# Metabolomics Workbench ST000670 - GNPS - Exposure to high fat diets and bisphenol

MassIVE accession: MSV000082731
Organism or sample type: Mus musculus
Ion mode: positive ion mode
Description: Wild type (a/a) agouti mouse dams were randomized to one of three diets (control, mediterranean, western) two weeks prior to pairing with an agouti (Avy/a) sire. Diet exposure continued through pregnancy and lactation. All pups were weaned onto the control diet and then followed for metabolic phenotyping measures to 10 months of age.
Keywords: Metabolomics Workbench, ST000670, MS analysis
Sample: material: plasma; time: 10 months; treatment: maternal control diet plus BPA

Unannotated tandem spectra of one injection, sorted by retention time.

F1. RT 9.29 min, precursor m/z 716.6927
59.063[51%]
343.225[3%]
703.696[23%]
711.565[69%]
716.690[100%]

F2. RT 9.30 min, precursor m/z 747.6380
59.062[4%]
88.112[5%]
681.623[4%]
703.692[10%]
711.564[24%]
716.690[100%]
747.638[31%]

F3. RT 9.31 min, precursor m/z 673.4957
369.353[24%]
638.619[15%]
642.635[100%]
671.576[16%]

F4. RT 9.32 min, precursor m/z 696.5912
360.354[6%]
361.356[12%]
362.359[8%]
369.352[5%]
641.634[4%]
642.636[100%]
696.597[38%]

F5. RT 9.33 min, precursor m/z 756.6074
184.072[3%]
355.253[10%]
367.333[5%]
369.348[7%]
373.263[8%]
642.637[16%]
671.578[4%]
696.592[44%]
706.620[4%]
714.599[3%]
745.627[3%]
745.735[22%]
745.760[5%]
756.608[100%]

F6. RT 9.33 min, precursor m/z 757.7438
100.112[15%]
184.073[11%]
355.253[44%]
356.256[10%]
369.350[7%]
373.264[27%]
415.303[11%]
642.643[23%]
696.586[100%]
697.588[31%]
721.592[8%]
745.632[9%]
745.739[17%]
757.745[49%]

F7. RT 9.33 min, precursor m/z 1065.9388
149.023[13%]
167.034[5%]
279.159[8%]
391.285[100%]
599.505[13%]
601.520[18%]
640.628[55%]
675.666[20%]
697.590[4%]
756.609[7%]
757.607[9%]
881.761[41%]
916.799[22%]
1065.941[21%]

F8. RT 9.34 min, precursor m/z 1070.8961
391.286[22%]
413.267[100%]
640.630[23%]
675.666[6%]
680.621[96%]
881.765[7%]
916.802[5%]
1065.938[4%]
1070.899[91%]

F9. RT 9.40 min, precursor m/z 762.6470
184.073[51%]
463.378[16%]
465.393[20%]
489.393[4%]
573.488[3%]
575.502[4%]
601.517[15%]
680.620[100%]
702.603[6%]
745.633[3%]

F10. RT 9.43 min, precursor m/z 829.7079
59.061[4%]
184.073[17%]
680.625[5%]
687.564[3%]
761.585[100%]
829.700[34%]

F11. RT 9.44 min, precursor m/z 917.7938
575.502[91%]
577.518[77%]
601.517[100%]
603.536[12%]
604.540[7%]
618.514[7%]
829.704[13%]
857.758[88%]
875.771[22%]
882.762[31%]
892.650[6%]
892.697[12%]
892.794[88%]
917.795[49%]

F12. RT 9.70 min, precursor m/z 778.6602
239.056[7%]
255.052[8%]
271.047[14%]
289.058[8%]
491.338[32%]
491.406[13%]
575.497[9%]
577.519[11%]
743.620[93%]
760.579[19%]
761.628[29%]
764.583[35%]
764.674[41%]
778.659[100%]

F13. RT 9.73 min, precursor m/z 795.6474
184.073[4%]
491.409[15%]
493.424[14%]
517.427[5%]
519.435[3%]
573.487[2%]
575.504[17%]
601.524[9%]
603.536[5%]
786.600[30%]
790.565[3%]
790.624[19%]
790.692[55%]
795.646[100%]

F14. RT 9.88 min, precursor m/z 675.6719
251.042[8%]
307.109[10%]
338.342[40%]
360.350[11%]
363.173[17%]
383.331[68%]
419.235[9%]
475.300[23%]
492.405[56%]
616.174[24%]
640.620[48%]
640.641[28%]
658.647[100%]
675.664[21%]

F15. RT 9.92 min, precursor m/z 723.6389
59.062[29%]
59.067[8%]
59.076[7%]
607.387[11%]
663.460[15%]
723.638[100%]

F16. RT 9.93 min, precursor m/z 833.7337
519.440[31%]
521.456[50%]
545.461[7%]
547.471[56%]
573.485[20%]
575.502[10%]
601.519[29%]
797.667[3%]
801.699[5%]
818.723[100%]
833.731[11%]

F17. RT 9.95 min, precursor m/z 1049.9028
184.072[9%]
623.501[12%]
647.501[28%]
951.743[5%]
968.770[100%]
1049.897[56%]

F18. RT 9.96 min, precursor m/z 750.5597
88.113[22%]
371.208[7%]
523.428[2%]
750.555[100%]

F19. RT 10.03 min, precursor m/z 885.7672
59.062[12%]
561.491[6%]
573.486[9%]
585.487[7%]
587.505[3%]
597.483[2%]
599.507[7%]
864.812[3%]
865.728[6%]
868.735[2%]
870.757[7%]
882.753[46%]
885.762[100%]

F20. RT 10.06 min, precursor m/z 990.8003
88.113[14%]
627.530[3%]
925.721[17%]
940.817[17%]
948.800[100%]
949.722[8%]

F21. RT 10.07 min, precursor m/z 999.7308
647.501[9%]
649.521[9%]
673.519[12%]
977.758[4%]
994.784[100%]
999.743[46%]

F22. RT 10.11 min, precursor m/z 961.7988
59.062[4%]
901.723[5%]
937.797[100%]
961.797[70%]

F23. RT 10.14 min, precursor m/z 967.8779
88.113[27%]
601.510[4%]
626.519[5%]
627.530[5%]
907.766[6%]
924.800[100%]
925.728[10%]

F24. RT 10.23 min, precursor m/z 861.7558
547.472[40%]
549.486[72%]
573.488[68%]
575.503[100%]
577.517[4%]
601.516[26%]
829.729[6%]
846.754[11%]
861.756[34%]

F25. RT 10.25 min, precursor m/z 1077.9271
184.073[14%]
269.227[1%]
287.237[1%]
337.275[2%]
339.290[3%]
575.503[2%]
599.501[2%]
601.519[38%]
623.505[11%]
625.519[11%]
795.675[3%]
905.760[4%]
922.789[6%]
1077.932[100%]

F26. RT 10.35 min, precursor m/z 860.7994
263.237[4%]
523.473[9%]
551.505[4%]
561.489[90%]
563.505[100%]
573.490[6%]
575.505[55%]
577.520[6%]
587.505[45%]
589.520[23%]
601.521[74%]
603.535[6%]
796.740[10%]
843.745[16%]

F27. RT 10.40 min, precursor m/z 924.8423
203.180[4%]
269.227[6%]
287.238[10%]
339.291[16%]
575.505[24%]
601.520[44%]
603.534[100%]
625.519[70%]
627.536[28%]
651.536[18%]
653.551[6%]
889.766[6%]
907.776[56%]
921.840[5%]

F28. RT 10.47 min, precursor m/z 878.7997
369.353[9%]
381.353[4%]
576.505[3%]
577.512[9%]
578.517[13%]
579.521[12%]
580.530[7%]
581.536[4%]
603.527[8%]
604.531[11%]
605.532[10%]
688.603[4%]
861.775[3%]
878.801[100%]

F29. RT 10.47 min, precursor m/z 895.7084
576.510[5%]
577.511[15%]
578.516[22%]
579.519[19%]
580.526[14%]
581.536[8%]
602.525[4%]
603.529[9%]
604.532[17%]
605.532[11%]
861.789[4%]
878.799[100%]
879.745[34%]
895.719[53%]

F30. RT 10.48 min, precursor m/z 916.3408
601.517[12%]
603.533[8%]
610.875[6%]
611.881[56%]
612.887[54%]
613.894[24%]
614.897[3%]
916.341[100%]

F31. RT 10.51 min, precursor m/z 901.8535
576.509[7%]
577.521[8%]
578.524[13%]
599.505[12%]
600.508[25%]
601.518[72%]
602.522[100%]
603.534[53%]
604.537[70%]
627.536[7%]
628.540[16%]
866.769[8%]
884.779[53%]
898.918[6%]

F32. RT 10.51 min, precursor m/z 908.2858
576.506[4%]
577.516[4%]
578.522[9%]
599.505[6%]
600.507[15%]
601.520[54%]
602.523[100%]
603.536[40%]
604.538[75%]
627.536[4%]
628.537[10%]
884.779[10%]
901.802[4%]
908.292[6%]

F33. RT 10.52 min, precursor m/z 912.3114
591.534[6%]
601.518[5%]
602.522[12%]
603.533[6%]
604.538[8%]
607.856[14%]
608.861[19%]
609.867[15%]
610.871[13%]
611.879[7%]
612.886[5%]
907.763[20%]
908.767[30%]
912.317[100%]

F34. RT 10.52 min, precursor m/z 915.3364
607.854[2%]
608.859[2%]
609.867[4%]
610.875[28%]
611.882[30%]
612.887[18%]
613.894[6%]
912.316[6%]
912.803[3%]
915.335[100%]

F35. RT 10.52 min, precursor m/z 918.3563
610.873[4%]
611.881[5%]
612.887[14%]
613.891[88%]
614.899[12%]
915.336[5%]
918.351[100%]

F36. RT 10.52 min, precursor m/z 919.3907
612.886[7%]
613.892[98%]
614.896[100%]
615.900[6%]

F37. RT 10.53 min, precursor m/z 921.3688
612.890[4%]
613.891[47%]
614.895[100%]
615.897[16%]
616.901[8%]
919.355[49%]
921.357[25%]

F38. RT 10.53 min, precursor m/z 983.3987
339.288[5%]
601.517[15%]
603.534[8%]
625.518[4%]
627.535[5%]
629.549[13%]
651.531[3%]
653.549[12%]
655.563[10%]
677.549[20%]
679.562[8%]
959.801[16%]
976.831[100%]
983.400[5%]

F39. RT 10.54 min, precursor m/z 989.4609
88.113[16%]
601.515[10%]
603.530[7%]
629.548[7%]
653.547[6%]
655.568[6%]
677.552[13%]
679.566[6%]
959.799[12%]
976.827[87%]
982.789[12%]
983.382[7%]
983.789[100%]
983.865[12%]

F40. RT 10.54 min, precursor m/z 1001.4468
102.127[16%]
653.551[18%]
654.553[21%]
679.563[11%]
680.570[12%]
976.836[35%]
983.795[37%]
984.808[15%]
989.436[66%]
989.840[16%]
999.426[23%]
999.758[12%]
999.895[23%]
1001.441[100%]

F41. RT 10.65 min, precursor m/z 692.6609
369.352[45%]
370.355[100%]
371.359[57%]

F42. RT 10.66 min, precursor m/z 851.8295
551.504[25%]
552.507[36%]
577.520[60%]
578.523[100%]

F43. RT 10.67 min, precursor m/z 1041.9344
265.251[4%]
369.351[8%]
575.501[7%]
577.517[100%]
579.532[6%]
603.533[71%]
1041.936[19%]

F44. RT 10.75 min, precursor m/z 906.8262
575.503[4%]
577.519[13%]
601.518[25%]
603.534[100%]
605.547[30%]
606.544[4%]
607.549[3%]
629.550[12%]
885.788[4%]
902.817[22%]
906.831[25%]

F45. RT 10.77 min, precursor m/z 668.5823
369.353[42%]
370.356[100%]
371.360[66%]

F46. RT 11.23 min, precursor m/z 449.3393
59.062[100%]
337.172[6%]
449.345[62%]

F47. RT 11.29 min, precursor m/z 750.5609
88.111[5%]
329.227[8%]
413.254[4%]
478.383[23%]
515.413[8%]
515.431[7%]
532.389[3%]
532.438[7%]
579.534[100%]
694.534[14%]
694.598[6%]
694.645[3%]
750.559[35%]

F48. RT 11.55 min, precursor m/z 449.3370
59.062[98%]
102.127[4%]
234.954[3%]
369.294[8%]
414.386[4%]
449.342[100%]

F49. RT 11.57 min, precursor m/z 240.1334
85.040[17%]
127.086[100%]
149.023[7%]
164.077[3%]
198.088[15%]
198.158[4%]
198.994[5%]
222.906[4%]
227.184[6%]
240.136[59%]

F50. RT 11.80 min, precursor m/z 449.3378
59.062[87%]
165.091[13%]
219.140[5%]
401.340[7%]
411.362[8%]
429.037[3%]
429.240[28%]
429.318[7%]
429.373[100%]
429.413[4%]
449.343[91%]

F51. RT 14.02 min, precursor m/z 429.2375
88.113[3%]
102.126[2%]
137.095[1%]
149.094[2%]
163.111[5%]
165.090[28%]
177.091[2%]
191.107[2%]
205.122[1%]
283.013[1%]
371.163[1%]
383.331[17%]
429.240[100%]

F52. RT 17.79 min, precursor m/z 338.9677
102.128[12%]
177.008[14%]
195.017[50%]
198.988[10%]
208.965[11%]
237.028[25%]
237.063[30%]
256.129[14%]
274.975[33%]
292.985[100%]
293.023[11%]
315.000[13%]
335.030[14%]
338.967[79%]

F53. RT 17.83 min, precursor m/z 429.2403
59.062[1%]
88.113[2%]
128.952[1%]
165.090[1%]
178.959[2%]
331.045[1%]
383.333[11%]
384.343[2%]
429.240[100%]

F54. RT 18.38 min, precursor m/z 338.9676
98.976[6%]
116.987[5%]
177.006[15%]
195.017[45%]
208.963[6%]
237.028[35%]
237.063[13%]
250.974[6%]
274.975[27%]
279.037[5%]
279.075[11%]
292.986[100%]
335.032[12%]
338.965[41%]
